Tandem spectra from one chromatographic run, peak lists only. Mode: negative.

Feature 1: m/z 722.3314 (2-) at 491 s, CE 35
**tall, > 25 %** 96.008 / 116.138 / 128.035 / 173.464 / 173.471 / 197.128 / 197.255 / 241.118 / 489.816 / 713.323 / 722.322 / 1306.801
**medium, 5–25 %** 50.821 / 52.189 / 52.730 / 53.025 / 54.734 / 56.853 / 61.096 / 61.511 / 63.079 / 91.554 / 94.964 / 124.505 / 133.646 / 137.515 / 198.065 / 211.889 / 213.102 / 262.972 / 414.449 / 428.897 / 472.485 / 517.481 / 558.231 / 769.383

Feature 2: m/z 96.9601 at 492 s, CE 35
**tall, > 25 %** 78.958 / 79.957 / 96.959
**short, ≤ 5 %** 55.036

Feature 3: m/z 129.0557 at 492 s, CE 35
**tall, > 25 %** 98.939
**medium, 5–25 %** 97.930 / 129.055
**short, ≤ 5 %** 64.096 / 85.029 / 85.877

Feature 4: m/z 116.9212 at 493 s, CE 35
**tall, > 25 %** 99.925
**medium, 5–25 %** 100.925
**short, ≤ 5 %** 73.029

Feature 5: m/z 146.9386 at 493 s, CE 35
**tall, > 25 %** 61.988 / 102.931
**medium, 5–25 %** 64.946 / 99.102 / 100.925 / 100.933 / 102.937 / 102.941 / 102.948

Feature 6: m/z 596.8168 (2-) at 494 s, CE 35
**tall, > 25 %** 596.813
**medium, 5–25 %** 116.071 / 173.465 / 208.108 / 226.119 / 456.280
**short, ≤ 5 %** 58.995 / 66.312 / 79.284 / 89.241 / 96.008 / 96.969 / 111.814 / 127.051 / 128.035 / 165.103 / 166.087 / 173.474 / 184.005 / 187.108 / 209.092 / 211.145 / 214.940 / 244.129 / 262.130 / 314.882 / 319.170 / 390.620 / 428.248 / 436.212 / 481.732 / 525.266 / 639.343 / 700.461 / 814.291 / 1091.987

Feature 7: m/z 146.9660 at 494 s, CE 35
**tall, > 25 %** 61.988 / 102.931
**medium, 5–25 %** 100.925 / 102.937 / 102.948

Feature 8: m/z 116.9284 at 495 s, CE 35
**tall, > 25 %** 99.925 / 116.928
**medium, 5–25 %** 100.925
**short, ≤ 5 %** 73.029

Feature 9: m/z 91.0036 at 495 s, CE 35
**tall, > 25 %** 53.591 / 56.681 / 56.988 / 58.625 / 63.039 / 68.022

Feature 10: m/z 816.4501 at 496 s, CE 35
**tall, > 25 %** 816.448
**medium, 5–25 %** 127.051 / 128.034 / 130.087 / 151.087 / 186.124 / 200.139 / 212.139 / 225.135 / 243.145 / 294.224 / 300.166 / 370.201 / 414.233 / 470.272 / 698.379 / 728.392 / 772.416

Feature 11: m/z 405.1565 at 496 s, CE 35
**tall, > 25 %** 405.154
**medium, 5–25 %** 50.047 / 100.040 / 103.869 / 104.955 / 116.974 / 157.867 / 179.071 / 219.092 / 331.117 / 346.024 / 357.943 / 392.471

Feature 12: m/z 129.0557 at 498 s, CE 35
**tall, > 25 %** 98.939
**medium, 5–25 %** 97.930 / 129.055
**short, ≤ 5 %** 81.936 / 83.049

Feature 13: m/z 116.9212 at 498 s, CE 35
**tall, > 25 %** 99.925
**short, ≤ 5 %** 73.029 / 100.925

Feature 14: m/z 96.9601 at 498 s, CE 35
**tall, > 25 %** 78.958 / 79.957 / 96.959
**short, ≤ 5 %** 85.958

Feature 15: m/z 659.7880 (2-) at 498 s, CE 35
**tall, > 25 %** 173.471 / 659.783
**medium, 5–25 %** 87.056 / 96.008 / 113.071 / 129.066 / 181.097 / 224.140 / 352.150 / 650.777
**short, ≤ 5 %** 50.013 / 50.903 / 51.479 / 62.414 / 65.458 / 76.871 / 95.735 / 97.085 / 101.316 / 112.718 / 136.995 / 157.054 / 169.885 / 231.267 / 312.118 / 360.228 / 532.117 / 733.322 / 1200.880

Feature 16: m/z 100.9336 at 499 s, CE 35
**tall, > 25 %** 62.657 / 63.940 / 71.576 / 73.305 / 79.426 / 86.447

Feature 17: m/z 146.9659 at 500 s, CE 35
**tall, > 25 %** 61.988 / 102.931
**medium, 5–25 %** 52.930 / 65.953 / 102.948

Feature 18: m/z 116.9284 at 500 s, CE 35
**tall, > 25 %** 99.925 / 116.928
**medium, 5–25 %** 100.925

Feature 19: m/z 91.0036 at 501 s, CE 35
**tall, > 25 %** 52.542 / 57.199 / 61.314 / 71.275 / 76.056 / 76.982 / 82.534

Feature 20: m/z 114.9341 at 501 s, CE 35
**tall, > 25 %** 97.931 / 114.933
**medium, 5–25 %** 51.264 / 53.604 / 58.808 / 62.329 / 81.921 / 90.525 / 94.540 / 112.340

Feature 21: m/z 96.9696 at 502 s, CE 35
**tall, > 25 %** 78.958 / 79.957
**short, ≤ 5 %** 65.913 / 88.124

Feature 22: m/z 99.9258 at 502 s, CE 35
**tall, > 25 %** 99.925
**medium, 5–25 %** 71.889 / 96.108

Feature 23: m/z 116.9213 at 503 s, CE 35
**tall, > 25 %** 99.925
**medium, 5–25 %** 100.925
**short, ≤ 5 %** 73.029

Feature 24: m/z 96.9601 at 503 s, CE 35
**tall, > 25 %** 78.958 / 79.957 / 96.959
**short, ≤ 5 %** 92.944

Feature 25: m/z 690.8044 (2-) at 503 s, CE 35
**tall, > 25 %** 267.097 / 681.793 / 690.799
**medium, 5–25 %** 53.812 / 65.348 / 68.275 / 91.441 / 96.008 / 98.024 / 98.249 / 116.071 / 124.040 / 124.076 / 124.804 / 128.034 / 169.097 / 173.464 / 173.473 / 223.108 / 277.130 / 294.796 / 331.139 / 337.578 / 424.068 / 572.577 / 659.779 / 666.279 / 668.785 / 672.781 / 681.853 / 682.296
**short, ≤ 5 %** 55.221 / 56.546 / 57.747 / 97.040 / 505.272

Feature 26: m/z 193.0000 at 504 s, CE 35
**tall, > 25 %** 72.993 / 102.933
**medium, 5–25 %** 85.011 / 86.949 / 114.985 / 121.029 / 129.001 / 130.939 / 141.001 / 146.922 / 192.999
**short, ≤ 5 %** 64.952 / 73.978 / 74.938 / 149.060 / 159.012 / 186.153

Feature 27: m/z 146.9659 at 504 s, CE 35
**tall, > 25 %** 61.988 / 102.931
**medium, 5–25 %** 59.037 / 59.039 / 83.025 / 100.933 / 146.965

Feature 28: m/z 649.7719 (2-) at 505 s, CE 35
**tall, > 25 %** 417.176 / 640.762 / 649.767
**medium, 5–25 %** 78.959 / 152.995 / 164.071 / 171.006 / 172.108 / 173.466 / 400.149 / 641.264 / 767.329
**short, ≤ 5 %** 59.021 / 71.195 / 72.196 / 77.799 / 96.008 / 113.035 / 128.035 / 134.751 / 140.011 / 151.087 / 155.691 / 186.723 / 208.587 / 214.048 / 312.170 / 356.160 / 363.130 / 424.977 / 434.297 / 482.917 / 514.193 / 540.428 / 631.306 / 791.956

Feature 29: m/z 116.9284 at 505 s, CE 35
**tall, > 25 %** 99.925 / 116.928
**medium, 5–25 %** 100.925
**short, ≤ 5 %** 73.029

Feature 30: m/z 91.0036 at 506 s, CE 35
**tall, > 25 %** 54.361 / 54.529 / 54.968 / 55.306 / 57.868 / 64.666 / 78.160 / 78.287 / 79.252

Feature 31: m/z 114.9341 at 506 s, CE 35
**tall, > 25 %** 97.931 / 114.933
**medium, 5–25 %** 81.036 / 83.075

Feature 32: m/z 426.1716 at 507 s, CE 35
**tall, > 25 %** 124.007
**medium, 5–25 %** 75.008
**short, ≤ 5 %** 55.947 / 62.963 / 79.887 / 79.957 / 122.008 / 169.017 / 199.037 / 257.166 / 307.736

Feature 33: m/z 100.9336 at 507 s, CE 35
**tall, > 25 %** 74.877 / 88.002 / 100.933

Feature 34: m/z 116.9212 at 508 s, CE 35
**tall, > 25 %** 99.925
**medium, 5–25 %** 100.925
**short, ≤ 5 %** 73.029

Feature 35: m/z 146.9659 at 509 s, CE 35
**tall, > 25 %** 61.988 / 102.931
**medium, 5–25 %** 100.933 / 102.937 / 116.020 / 146.965
**short, ≤ 5 %** 55.085

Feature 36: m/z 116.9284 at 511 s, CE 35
**tall, > 25 %** 99.925 / 116.928
**medium, 5–25 %** 100.925
**short, ≤ 5 %** 73.029

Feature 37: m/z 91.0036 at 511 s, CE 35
**tall, > 25 %** 56.941 / 75.959 / 76.031 / 83.076

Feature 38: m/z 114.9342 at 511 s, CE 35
**tall, > 25 %** 97.931 / 114.933
**medium, 5–25 %** 71.002 / 106.030

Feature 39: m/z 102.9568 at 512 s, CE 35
**tall, > 25 %** 50.292 / 52.943 / 53.355 / 58.844 / 62.935 / 68.844 / 70.953 / 71.670 / 86.742 / 93.418

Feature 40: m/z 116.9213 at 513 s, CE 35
**tall, > 25 %** 99.925
**medium, 5–25 %** 100.925
**short, ≤ 5 %** 73.029

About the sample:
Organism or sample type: Homo sapiens
Instrument: Thermo Fusion Tribrid Orbitrap
Treatment: before FMT-AID
Material: colon biopsy
Clinical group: ulcerative colitis
This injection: factor: Pre-FMT; sample source: Biopsy
Dataset: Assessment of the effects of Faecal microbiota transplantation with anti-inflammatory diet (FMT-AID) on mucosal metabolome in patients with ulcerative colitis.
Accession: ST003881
